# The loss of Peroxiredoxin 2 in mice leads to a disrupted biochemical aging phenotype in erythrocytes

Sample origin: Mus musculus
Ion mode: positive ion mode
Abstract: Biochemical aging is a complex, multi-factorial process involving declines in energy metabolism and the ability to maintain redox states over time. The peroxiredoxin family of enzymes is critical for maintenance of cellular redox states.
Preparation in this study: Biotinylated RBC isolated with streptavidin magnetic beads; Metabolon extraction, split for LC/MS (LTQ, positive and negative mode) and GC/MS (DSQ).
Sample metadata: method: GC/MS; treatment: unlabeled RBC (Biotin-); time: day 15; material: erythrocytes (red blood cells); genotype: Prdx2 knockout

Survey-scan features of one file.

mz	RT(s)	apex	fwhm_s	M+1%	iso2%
222.2	1041	7.6e4	1	-	-
95.3	1041	9.9e4	3	-	-
251.0	1041	7.6e4	2	-	-
117.2	1042	8.7e4	3	-	-
357.2	1042	7.1e4	1	-	-
265.1	1042	1.7e5	5	-	-
356.1	1042	7.5e4	4	-	-
71.7	1042	7.3e4	2	-	-
162.8	1042	8.7e4	1	-	-
129.2	1043	7.1e4	1	-	-
310.8	1043	2.9e5	2	-	-
221.2	1043	2.0e5	5	-	-
312.3	1044	1.7e5	1	-	-
401.1	1044	7.5e4	4	-	-
414.9	1044	6.7e4	2	-	-
203.3	1044	6.5e4	3	-	-
132.3	1044	7.0e4	3	-	-
355.4	1044	1.2e5	2	-	-
251.0	1044	7.1e4	3	-	-
88.9	1044	7.4e4	1	-	-
328.0	1044	6.4e4	4	-	-
190.2	1045	8.3e4	2	-	-
146.1	1045	7.8e4	1	-	-
204.7	1045	1.2e5	3	-	-
367.4	1045	6.7e4	2	-	-
71.1	1045	6.9e4	2	-	-
77.0	1045	7.7e4	3	-	-
428.8	1046	8.5e4	1	-	-
194.4	1046	8.5e4	3	-	-
248.6	1046	6.9e4	2	-	-
210.2	1046	6.6e4	3	-	-
264.8	1046	7.8e4	2	-	-
429.1	1046	1.6e5	6	-	-
135.1	1046	7.9e4	2	-	-
132.6	1047	7.9e4	2	-	-
115.0	1047	7.2e4	3	-	-
55.2	1047	7.2e4	3	-	-
95.6	1047	1.4e5	3	-	-
72.2	1047	1.3e5	3	-	-
249.2	1047	9.3e4	4	-	-
146.5	1047	1.3e5	1	-	-
130.8	1047	8.9e4	2	-	-
204.4	1047	7.1e4	2	-	-
340.1	1048	8.7e4	1	-	-
65.8	1048	6.3e4	1	-	-
266.1	1048	6.1e4	3	-	-
280.6	1049	1.9e5	3	-	-
205.2	1049	1.4e5	12	-	-
119.0	1049	1.1e5	4	-	-
176.2	1049	7.1e4	2	-	-
279.3	1049	9.3e4	2	-	-
146.8	1050	2.8e5	1	-	-
430.2	1050	1.0e5	2	-	-
149.1	1050	8.5e4	3	-	-
204.1	1050	6.9e4	2	-	-
251.1	1050	7.1e4	1	-	-
429.5	1050	6.9e4	3	-	-
205.8	1050	1.5e5	7	-	-
148.1	1050	1.3e5	2	-	-
219.1	1050	6.6e4	3	-	-
66.2	1050	6.2e4	2	-	-
415.1	1051	8.2e4	4	-	-
161.0	1051	7.7e4	1	-	-
96.8	1052	8.8e4	4	-	-
431.2	1052	6.5e4	2	-	-
222.3	1052	6.4e4	1	-	-
278.7	1052	6.1e4	2	-	-
146.5	1052	1.7e5	2	-	-
95.5	1052	1.1e5	2	-	-
78.2	1052	7.4e4	1	-	-
132.6	1052	1.4e5	2	-	-
280.3	1052	1.0e5	6	-	-
356.1	1052	8.0e4	1	-	-
71.2	1052	7.4e4	1	-	-
313.4	1052	6.2e4	1	24	-
206.2	1052	2.6e5	3	-	-
72.2	1052	1.4e5	3	-	-
119.1	1052	7.4e4	6	-	-
190.4	1053	1.3e5	2	-	-
293.5	1053	6.2e4	2	-	-
148.2	1053	1.3e5	2	-	-
253.2	1053	7.3e4	2	-	-
203.8	1054	6.3e4	1	-	-
192.2	1054	1.7e5	1	-	-
343.1	1054	1.4e5	2	-	-
249.0	1054	9.6e4	1	-	-
135.1	1055	1.1e5	7	-	-
210.2	1055	7.2e4	2	-	-
189.3	1055	6.6e4	2	-	-
132.2	1055	6.8e4	5	-	-
95.3	1056	9.3e4	3	-	-
163.1	1056	7.1e4	4	-	-
71.3	1056	6.5e4	2	-	-
193.1	1057	2.2e5	30	-	-
211.2	1057	7.4e4	1	-	-
96.9	1057	6.4e4	2	-	-
279.7	1058	7.6e4	4	-	-
87.2	1058	6.4e4	3	-	-
221.2	1058	1.9e5	7	-	-
205.8	1058	1.7e5	5	-	-
